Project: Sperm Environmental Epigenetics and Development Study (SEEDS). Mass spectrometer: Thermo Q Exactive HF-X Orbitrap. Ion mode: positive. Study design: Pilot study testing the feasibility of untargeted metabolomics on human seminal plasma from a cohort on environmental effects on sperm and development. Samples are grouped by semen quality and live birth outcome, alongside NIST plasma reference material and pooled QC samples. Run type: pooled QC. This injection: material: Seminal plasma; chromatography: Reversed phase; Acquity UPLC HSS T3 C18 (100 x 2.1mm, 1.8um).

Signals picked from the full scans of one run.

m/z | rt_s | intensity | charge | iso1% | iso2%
357.2034 | 754 | 3.0e6 | - | - | -
219.1380 | 754 | 2.1e6 | - | - | -
196.0030 | 756 | 2.3e7 | - | - | -
163.9767 | 756 | 2.1e7 | - | - | -
134.1176 | 756 | 1.8e7 | - | - | -
168.9804 | 756 | 1.7e7 | - | - | -
163.9876 | 756 | 1.3e7 | - | - | -
237.1460 | 756 | 1.0e7 | - | - | -
73.0648 | 756 | 7.9e6 | - | - | -
127.0347 | 756 | 5.5e6 | - | - | -
167.0228 | 756 | 2.8e6 | - | - | -
215.1642 | 756 | 1.4e6 | - | - | -
83.0216 | 756 | 1.2e6 | - | - | -
127.1119 | 756 | 1.2e6 | - | - | -
185.9742 | 756 | 1.1e6 | - | - | -
309.2034 | 756 | 9.5e5 | - | - | -
118.9791 | 757 | 2.0e7 | 1 | 2 | 106
173.0289 | 757 | 1.3e7 | - | - | -
84.9597 | 757 | 8.6e6 | - | - | -
244.2635 | 757 | 6.5e6 | - | - | -
277.1795 | 757 | 3.8e6 | - | - | -
223.1668 | 757 | 1.2e6 | - | - | -
354.2330 | 759 | 2.3e6 | - | - | -
331.2478 | 761 | 2.1e6 | - | - | -
313.2372 | 761 | 1.1e6 | - | - | -
249.1824 | 762 | 4.3e6 | - | - | -
227.2006 | 762 | 1.2e6 | - | - | -
249.1461 | 762 | 1.1e6 | - | - | -
195.1017 | 764 | 2.4e7 | - | - | -
167.0704 | 764 | 8.9e6 | - | - | -
149.0599 | 764 | 2.5e6 | - | - | -
253.1410 | 764 | 2.3e6 | - | - | -
227.1266 | 764 | 1.7e6 | - | - | -
143.1068 | 764 | 1.2e6 | - | - | -
141.0912 | 765 | 1.0e7 | - | - | -
317.1725 | 765 | 1.0e7 | - | - | -
295.1906 | 765 | 9.8e6 | - | - | -
134.9966 | 767 | 6.2e6 | - | - | -
209.1537 | 767 | 1.8e6 | - | - | -
182.0237 | 770 | 1.4e7 | - | - | -
244.2635 | 770 | 5.4e6 | - | - | -
196.0030 | 771 | 2.1e7 | - | - | -
134.1176 | 771 | 1.9e7 | - | - | -
163.9876 | 771 | 1.3e7 | - | - | -
173.0289 | 771 | 1.2e7 | - | - | -
132.9584 | 771 | 1.1e7 | - | - | -
335.2215 | 771 | 6.8e6 | 1 | 20 | -
134.9965 | 771 | 6.7e6 | - | - | -
144.9810 | 771 | 2.5e6 | - | - | -
193.0385 | 771 | 2.1e6 | - | - | -
430.2954 | 771 | 1.6e6 | 1 | 39 | -
304.2845 | 773 | 2.1e6 | - | - | -
423.1676 | 774 | 2.6e6 | - | - | -
267.1566 | 774 | 1.2e6 | - | - | -
215.1431 | 776 | 1.2e7 | - | - | -
405.1948 | 776 | 6.5e6 | 1 | 21 | -
373.1685 | 776 | 6.2e6 | - | - | -
281.1899 | 776 | 6.2e6 | - | - | -
359.2191 | 776 | 5.4e6 | - | - | -
379.1854 | 776 | 3.7e6 | - | - | -
89.2992 | 776 | 1.4e6 | - | - | -
420.1594 | 776 | 1.1e6 | - | - | -
151.0053 | 777 | 2.3e7 | - | - | -
118.9791 | 777 | 2.0e7 | - | - | -
174.9757 | 777 | 1.3e6 | - | - | -
197.0962 | 779 | 1.2e6 | - | - | -
180.0283 | 779 | 9.7e5 | - | - | -
335.2216 | 781 | 2.9e7 | 1 | 22 | -
391.2455 | 781 | 3.8e6 | - | - | -
168.9804 | 782 | 1.9e7 | - | - | -
253.1410 | 782 | 1.6e6 | - | - | -
120.9795 | 784 | 2.4e7 | - | - | -
129.0304 | 784 | 7.7e6 | - | - | -
103.0067 | 784 | 4.1e6 | - | - | -
389.2299 | 784 | 3.9e6 | - | - | -
225.1461 | 784 | 1.5e6 | - | - | -
240.1651 | 785 | 6.1e6 | - | - | -
283.1880 | 785 | 6.0e6 | - | - | -
111.1170 | 785 | 5.7e6 | - | - | -
199.1694 | 785 | 5.7e6 | - | - | -
251.1617 | 785 | 3.3e6 | - | - | -
243.1956 | 785 | 2.4e6 | - | - | -
217.1800 | 785 | 1.5e6 | - | - | -
319.2268 | 787 | 2.3e7 | 1 | 21 | -
275.1617 | 787 | 1.4e7 | - | - | -
333.2423 | 787 | 4.1e6 | - | - | -
253.1799 | 787 | 3.9e6 | - | - | -
273.2213 | 787 | 2.9e6 | - | - | -
407.2106 | 787 | 2.8e6 | - | - | -
197.1174 | 787 | 2.5e6 | - | - | -
273.1097 | 788 | 1.5e7 | - | - | -
337.2372 | 788 | 1.4e7 | - | - | -
317.2111 | 788 | 5.8e6 | - | - | -
299.2005 | 788 | 4.1e6 | - | - | -
163.0391 | 788 | 2.4e6 | - | - | -
181.0496 | 788 | 2.0e6 | - | - | -
251.1277 | 788 | 1.7e6 | - | - | -
207.1356 | 788 | 1.4e6 | - | - | -
291.2318 | 788 | 9.9e5 | - | - | -
196.0030 | 790 | 2.0e7 | - | - | -
